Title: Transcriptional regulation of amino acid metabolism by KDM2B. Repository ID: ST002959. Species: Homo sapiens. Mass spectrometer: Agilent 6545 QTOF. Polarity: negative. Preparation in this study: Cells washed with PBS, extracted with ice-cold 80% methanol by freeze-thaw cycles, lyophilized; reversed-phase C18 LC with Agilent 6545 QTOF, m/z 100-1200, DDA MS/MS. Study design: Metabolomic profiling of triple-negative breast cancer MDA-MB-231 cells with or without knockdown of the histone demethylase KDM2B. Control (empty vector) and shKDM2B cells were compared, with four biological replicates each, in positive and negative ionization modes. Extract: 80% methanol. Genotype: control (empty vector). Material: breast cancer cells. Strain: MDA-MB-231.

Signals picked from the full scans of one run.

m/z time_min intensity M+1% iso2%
355.1954 15.44 8.0e4 24 -
399.0276 15.45 5.6e4 - -
493.0113 15.45 4.5e4 - -
481.0126 15.45 4.3e4 - -
615.0479 15.45 4.0e4 - -
751.0189 15.45 4.0e4 - -
589.0117 15.45 4.0e4 - -
413.0248 15.45 4.0e4 - -
192.9284 15.45 3.9e4 - -
250.0570 15.46 1.6e5 - -
547.0026 15.46 4.5e4 - -
286.9968 15.47 3.9e4 - -
571.0216 15.47 3.8e4 - -
269.0058 15.47 3.7e4 - -
448.3074 15.48 1.2e5 29 -
287.2232 15.48 6.9e4 - -
243.1964 15.48 3.8e4 - -
363.0721 15.48 3.6e4 - -
267.1601 15.49 8.6e4 16 -
180.9881 15.50 4.8e4 - -
765.0347 15.50 4.1e4 - -
547.0213 15.50 4.0e4 - -
173.0270 15.51 1.6e5 - -
287.0395 15.51 4.7e4 - -
419.0325 15.51 4.7e4 - -
479.0156 15.51 3.7e4 - -
305.1870 15.52 1.7e5 18 -
262.1818 15.52 5.2e4 - -
498.2909 15.52 4.2e4 - -
577.0317 15.52 3.9e4 - -
441.0983 15.53 2.8e5 22 -
615.0082 15.53 4.3e4 - -
453.2869 15.54 2.0e5 30 -
407.2812 15.54 1.1e5 29 -
364.0680 15.54 4.0e4 - -
581.0050 15.55 4.0e4 - -
613.0313 15.55 3.9e4 - -
453.0992 15.56 1.1e5 34 -
543.0077 15.56 4.0e4 - -
488.9987 15.56 3.8e4 - -
341.1791 15.58 2.1e5 23 -
215.1649 15.58 6.6e4 - -
180.8988 15.58 5.4e4 - -
565.0121 15.58 4.6e4 - -
255.2331 15.59 1.0e5 - -
241.1811 15.59 5.3e4 - -
188.9323 15.59 4.4e4 - -
192.9284 15.59 4.4e4 - -
671.0364 15.60 3.7e4 - -
495.0284 15.62 3.9e4 - -
495.0075 15.63 3.8e4 - -
409.0940 15.64 6.6e4 - -
351.0089 15.65 6.1e4 - -
431.0754 15.65 5.2e4 - -
102.9555 15.66 8.2e4 - -
315.2544 15.67 1.5e5 21 -
243.1964 15.68 4.4e4 - -
447.0271 15.68 3.7e4 - -
315.0075 15.68 3.7e4 - -
351.1929 15.69 3.1e5 23 -
341.1642 15.69 2.4e5 21 31
234.1859 15.70 5.1e4 - -
313.2390 15.71 1.6e5 18 -
357.2283 15.71 4.3e4 - -
617.0257 15.71 4.2e4 - -
287.2233 15.72 2.9e5 19 -
286.9969 15.72 4.0e4 - -
467.0146 15.72 3.9e4 - -
145.0281 15.73 8.8e4 - -
293.1795 15.73 6.9e4 - -
351.0479 15.74 4.6e4 - -
188.9323 15.74 3.9e4 - -
435.0076 15.75 3.9e4 - -
103.0230 15.76 8.0e4 - -
525.0176 15.77 3.9e4 - -
397.0298 15.77 3.7e4 - -
257.2122 15.78 1.5e5 14 -
180.9880 15.78 5.0e4 - -
311.2233 15.79 6.4e4 20 -
459.0647 15.80 2.0e5 27 31
229.1808 15.82 3.4e5 14 -
251.9690 15.82 4.6e4 - -
180.8988 15.84 5.1e4 - -
273.1272 15.87 4.4e4 - -
349.1802 15.87 3.7e4 - -
235.1701 15.88 3.2e5 18 -
470.0880 15.88 1.8e5 29 -
451.0025 15.88 4.1e4 - -
348.1846 15.88 3.9e4 - -
291.1601 15.88 3.0e5 21 -
343.2130 15.88 4.6e4 - -
180.8988 15.93 5.0e4 - -
160.9754 15.93 4.6e4 - -
415.0214 15.93 4.4e4 - -
241.1810 15.94 1.6e5 - -
255.1964 15.94 4.9e4 - -
145.0280 15.96 9.7e4 - -
325.1482 15.96 4.6e4 - -
329.2337 15.98 8.5e4 20 -
315.2541 15.99 2.7e5 20 -
103.0231 15.99 7.7e4 - -
467.0144 15.99 4.0e4 - -
497.3487 16.01 4.0e4 - -
403.0019 16.01 3.9e4 - -
327.2176 16.02 4.8e4 - -
451.0380 16.03 3.9e4 - -
349.0559 16.04 7.5e4 - -
291.1601 16.04 3.0e5 21 -
413.0249 16.05 4.0e4 - -
273.1270 16.06 5.4e4 33 -
144.9907 16.07 1.0e5 - -
180.8987 16.07 5.8e4 - -
257.2122 16.08 3.8e4 - -
297.2440 16.09 6.1e4 - -
311.2232 16.11 8.2e4 25 -
161.0232 16.11 4.9e4 - -
545.4185 16.11 4.1e4 - -
439.1190 16.12 2.7e5 31 -
188.9323 16.12 4.3e4 - -
206.0499 16.13 1.0e5 - -
317.1869 16.18 1.4e5 18 -
865.0296 16.18 3.9e4 - -
371.2437 16.19 7.3e4 - -
343.2130 16.19 4.0e4 - -
246.1860 16.19 3.9e4 - -
269.2125 16.20 3.5e5 17 -
255.1963 16.20 6.0e4 - -
363.0722 16.20 4.1e4 - -
467.1140 16.20 3.9e4 - -
291.1601 16.21 1.1e5 23 -
229.1808 16.21 6.1e4 - -
247.0281 16.23 2.3e5 - -
287.2232 16.23 1.7e5 15 -
321.2108 16.23 1.1e5 21 -
351.0088 16.23 5.3e4 - -
409.1083 16.23 5.3e4 - -
180.8987 16.23 4.9e4 - -
160.9753 16.23 4.8e4 - -
243.1962 16.23 4.1e4 - -
333.1352 16.24 8.6e4 - -
415.3189 16.25 3.3e5 23 -
427.0991 16.25 2.9e5 33 -
473.1042 16.25 5.9e4 - -
257.2123 16.25 3.8e4 - -
307.1586 16.26 1.1e5 - -
277.1920 16.26 5.3e4 - -
273.1270 16.27 4.4e4 - -
345.0616 16.29 4.9e4 - -
517.1289 16.32 5.3e4 40 -
305.1868 16.32 5.1e4 - -
269.2126 16.33 3.6e5 16 -
161.0232 16.34 5.2e4 - -
512.2996 16.35 3.0e5 23 6
351.0479 16.36 4.5e4 - -
206.0164 16.38 9.0e4 - -
305.1757 16.39 6.6e4 19 -
273.1271 16.39 4.5e4 34 -
313.1578 16.41 7.4e4 - -
180.8987 16.44 5.6e4 - -
144.9907 16.47 9.7e4 - -
291.0658 16.47 1.4e5 - -
363.0723 16.47 3.9e4 - -
311.2233 16.49 1.6e5 22 -
397.1387 16.49 9.6e4 23 -
129.0198 16.49 6.6e4 - -
445.0317 16.49 3.8e4 - -
315.2176 16.50 5.8e4 - -
483.1086 16.51 1.0e5 32 -
283.2277 16.51 8.7e4 - -
201.0220 16.51 5.9e4 - -
255.1963 16.52 1.6e5 18 -
299.2227 16.53 2.3e5 20 -
180.8987 16.55 5.6e4 - -
437.2918 16.55 5.1e4 - -
161.0232 16.55 5.1e4 - -
206.0496 16.56 1.0e5 - -
449.0060 16.56 3.7e4 - -
292.0493 16.56 3.7e4 - -
146.9375 16.57 3.7e5 - -
333.0806 16.57 8.3e4 - -
315.2538 16.57 4.8e4 - -
512.2997 16.59 2.7e5 22 5
145.0280 16.60 9.1e4 - -
188.9323 16.60 4.6e4 - -
305.1870 16.61 5.0e4 - -
269.0060 16.61 4.1e4 - -
503.1312 16.62 5.8e4 41 -
299.1490 16.66 6.6e4 19 -
371.2438 16.66 4.6e4 - -
277.1920 16.68 4.7e4 - -
408.9920 16.68 3.8e4 - -
257.1760 16.70 7.9e4 - -
283.2277 16.71 4.2e4 - -
206.0164 16.72 9.5e4 - -
538.3156 16.73 1.0e5 29 -
199.1695 16.73 3.7e4 - -
243.1963 16.74 1.4e5 23 -
136.9902 16.75 1.5e5 - -
291.0076 16.76 1.4e5 - -
279.1636 16.77 6.9e4 - -
